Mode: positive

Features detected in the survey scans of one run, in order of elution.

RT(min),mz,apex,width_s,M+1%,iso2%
13.80,408.369,7.1e0,4,-,-
13.81,182.968,3.0e1,7,-,-
13.81,245.879,1.9e1,4,-,-
13.82,137.963,9.1e0,3,-,-
13.82,113.514,5.1e0,6,-,-
13.82,111.981,4.5e0,7,-,-
13.83,483.275,1.0e1,4,-,-
13.83,422.387,8.1e0,3,-,-
13.83,102.036,4.1e0,3,-,-
13.83,236.165,3.0e0,4,-,-
13.83,178.992,8.1e0,3,-,-
13.84,140.998,3.7e1,11,-,-
13.84,100.014,1.7e1,13,-,-
13.84,111.446,3.0e0,5,-,-
13.86,417.241,4.1e0,4,-,-
13.87,663.475,5.1e0,3,-,-
13.87,377.336,5.1e0,3,-,-
13.87,157.999,3.0e0,6,-,-
13.88,140.959,1.1e1,6,-,-
13.88,167.990,7.1e0,5,-,-
13.88,790.567,6.1e0,3,-,-
13.89,113.969,1.5e1,9,-,-
13.89,165.987,1.3e1,6,-,-
13.89,101.512,1.1e1,5,-,-
13.89,101.970,6.1e0,5,-,-
13.89,110.948,4.7e0,5,-,-
13.89,127.979,4.1e0,7,-,-
13.89,147.932,3.0e0,5,-,-
13.90,791.589,7.1e0,3,-,-
13.90,114.015,7.1e0,4,-,-
13.90,495.423,2.0e0,4,-,-
13.91,113.018,3.6e1,26,-,-
13.91,165.992,1.6e1,3,-,-
13.91,111.637,3.0e0,6,-,-
13.93,284.921,2.4e1,5,-,-
13.93,110.016,1.7e1,4,-,-
13.93,125.972,7.7e0,5,-,-
13.93,140.478,4.1e0,3,-,-
13.93,126.962,4.1e0,6,-,-
13.93,674.642,3.0e0,5,-,-
13.94,137.969,1.3e1,5,-,-
13.94,103.947,2.0e0,6,-,-
13.94,115.966,2.6e1,8,-,-
13.94,241.889,2.5e1,11,-,-
13.94,223.989,2.0e1,8,-,-
13.94,258.904,7.1e0,5,-,-
13.95,159.972,9.1e0,5,-,-
13.95,572.463,3.0e0,5,-,-
13.96,630.607,3.0e0,4,-,-
13.97,102.129,9.4e0,9,-,-
13.97,751.543,6.1e0,6,-,-
13.97,356.294,4.1e0,5,-,-
13.98,117.958,1.0e1,3,-,-
13.98,114.016,8.8e0,4,-,-
13.98,102.008,3.0e0,3,-,-
13.99,186.977,3.4e1,4,-,-
13.99,165.989,1.6e1,7,-,-
13.99,630.607,3.0e0,4,-,-
13.99,624.649,3.0e0,6,-,-
13.99,141.962,3.0e1,4,-,-
13.99,284.914,2.1e1,4,-,-
13.99,154.971,8.1e0,5,-,-
13.99,531.398,7.1e0,4,-,-
13.99,188.985,5.1e0,5,-,-
14.02,186.983,2.9e1,4,-,-
14.02,117.961,1.3e1,4,-,-
14.02,466.435,1.1e1,4,-,-
14.02,224.995,5.9e0,2,-,-
14.02,130.967,5.1e0,7,-,-
14.03,421.377,3.0e0,4,-,-
14.03,279.164,2.0e0,4,-,-
14.04,751.504,7.1e0,5,-,-
14.05,167.989,5.1e0,4,-,-
14.05,378.356,9.1e0,4,-,-
14.05,541.425,3.0e0,4,-,-
14.06,158.971,2.0e1,4,-,-
14.06,115.964,2.0e1,4,-,-
14.06,140.963,1.0e1,4,-,-
14.06,578.570,5.1e0,5,-,-
14.06,634.627,5.1e0,6,-,-
14.08,101.073,1.8e1,11,-,-
14.09,746.581,1.2e1,4,-,-
14.09,377.326,9.1e0,4,-,-
14.09,101.971,6.4e0,5,-,-
14.10,279.233,2.6e1,3,-,-
14.10,245.879,1.8e1,8,-,-
14.10,438.369,5.1e0,5,-,-
14.10,335.163,1.3e1,8,-,-
14.10,117.961,9.1e0,2,-,-
14.11,145.956,2.4e1,10,-,-
14.11,149.025,7.1e0,8,-,-
14.12,182.968,3.4e1,15,-,-
14.12,311.268,1.4e1,3,-,-
14.12,137.968,1.2e1,3,-,-
14.12,113.971,7.1e0,5,-,-
14.12,663.459,5.1e0,5,-,-
14.13,466.275,1.4e1,3,-,-
14.13,101.008,9.0e0,7,-,-
14.13,615.486,4.1e0,8,-,-
14.15,112.097,6.0e0,6,-,-
14.16,154.969,8.1e0,3,-,-
14.16,110.019,1.7e1,12,-,-
14.17,115.968,2.3e1,10,-,-
14.17,100.961,6.2e0,4,-,-
14.19,245.884,2.3e1,8,-,-
14.20,338.339,7.1e0,5,-,-
14.21,101.069,1.6e1,6,-,-
14.21,570.459,1.4e1,8,-,-
14.22,142.992,2.2e1,8,-,-
14.22,165.989,1.8e1,5,-,-
14.22,183.961,6.1e0,4,-,-
14.23,539.194,2.8e1,6,-,-
14.23,312.269,1.1e1,6,-,-
14.23,140.954,9.4e0,6,-,-
14.24,284.908,2.4e1,4,-,-
14.24,505.250,2.2e1,9,-,-
14.24,117.961,1.0e1,5,-,-
14.24,575.420,9.1e0,6,-,-
14.25,658.531,1.5e1,3,-,-
14.25,531.387,5.1e0,4,-,-
14.26,311.260,2.6e1,10,-,-
14.26,466.267,2.3e1,7,-,-
14.27,115.969,2.6e1,10,-,-
14.27,154.966,1.0e1,4,-,-
14.29,110.022,1.4e1,4,-,-
14.30,182.964,3.3e1,5,-,-
14.31,223.994,2.2e1,16,-,-
14.31,100.956,1.1e1,3,-,-
14.31,138.979,1.1e1,9,-,-
14.32,241.887,1.9e1,4,-,-
14.33,466.277,3.0e1,8,-,-
14.33,142.995,2.0e1,4,-,-
14.33,608.619,9.1e0,5,-,-
14.34,505.259,2.3e1,6,-,-
14.34,422.396,1.2e1,4,-,-
14.34,702.560,7.1e0,5,-,-
14.35,165.988,1.7e1,4,-,-
14.35,160.981,6.1e0,6,-,-
14.35,594.611,5.1e0,4,-,-
14.36,114.015,1.0e1,3,-,-
14.36,113.964,9.1e0,4,-,-
14.37,443.329,1.3e1,2,-,-
14.37,408.383,1.1e1,5,-,-
14.37,438.380,8.1e0,9,-,-
14.37,640.151,4.6e0,5,-,-
14.38,286.910,1.2e1,3,-,-
14.38,101.010,1.1e1,8,-,-
14.38,354.937,6.1e0,4,-,-
14.38,313.915,1.0e1,5,-,-
14.38,128.955,8.4e0,8,-,-
14.39,101.070,2.4e1,8,-,-
14.39,117.959,1.1e1,6,-,-
14.39,660.635,7.1e0,4,-,-
14.40,552.559,6.1e0,4,-,-
14.40,548.526,6.1e0,4,-,-
14.41,241.892,2.0e1,6,-,-
14.41,110.022,1.9e1,12,-,-
14.41,422.383,1.8e1,4,-,-
14.42,115.967,2.4e1,7,-,-
14.42,448.264,2.3e1,4,-,-
14.42,561.536,4.1e0,2,-,-
14.43,223.994,2.0e1,6,-,-
14.43,502.439,5.1e0,3,-,-
14.43,284.915,2.2e1,5,-,-
14.43,102.125,1.1e1,7,-,-
14.43,553.535,3.0e0,4,-,-
14.45,504.459,5.1e0,6,-,-
14.46,113.965,1.1e1,4,-,-
14.46,314.289,8.1e0,3,-,-
14.47,165.996,1.6e1,7,-,-
14.47,114.014,9.1e0,7,-,-
14.47,313.904,6.7e0,5,-,-
14.48,141.957,1.7e1,6,-,-
14.48,156.992,1.2e1,6,-,-
14.48,550.524,8.1e0,5,-,-
14.49,245.886,3.1e1,6,-,-
14.49,367.190,1.0e1,6,-,-
14.49,536.503,6.5e0,5,-,-
14.49,635.623,6.0e0,4,-,-
14.49,564.550,1.6e1,3,-,-
14.49,588.577,4.1e0,4,-,-
14.51,149.018,7.1e0,5,-,-
14.51,618.574,6.1e0,7,-,-
14.51,128.959,6.1e0,4,-,-
14.52,145.960,2.7e1,24,-,-
14.52,245.893,2.5e1,7,-,-
14.52,241.888,1.7e1,5,-,-
14.53,101.011,1.1e1,6,-,-
14.53,543.185,7.1e0,5,-,-
14.53,553.435,3.0e0,5,-,-
14.54,284.917,2.8e1,3,-,-
14.54,676.675,5.1e0,6,-,-
14.54,311.257,2.3e1,8,-,-
14.54,142.993,1.8e1,7,-,-
14.55,102.130,1.2e1,4,-,-
14.55,526.439,8.9e0,2,-,-
14.55,498.494,5.5e0,3,-,-
14.56,101.969,8.1e0,3,-,-
14.56,454.454,8.1e0,7,-,-
14.56,149.035,5.1e0,4,-,-
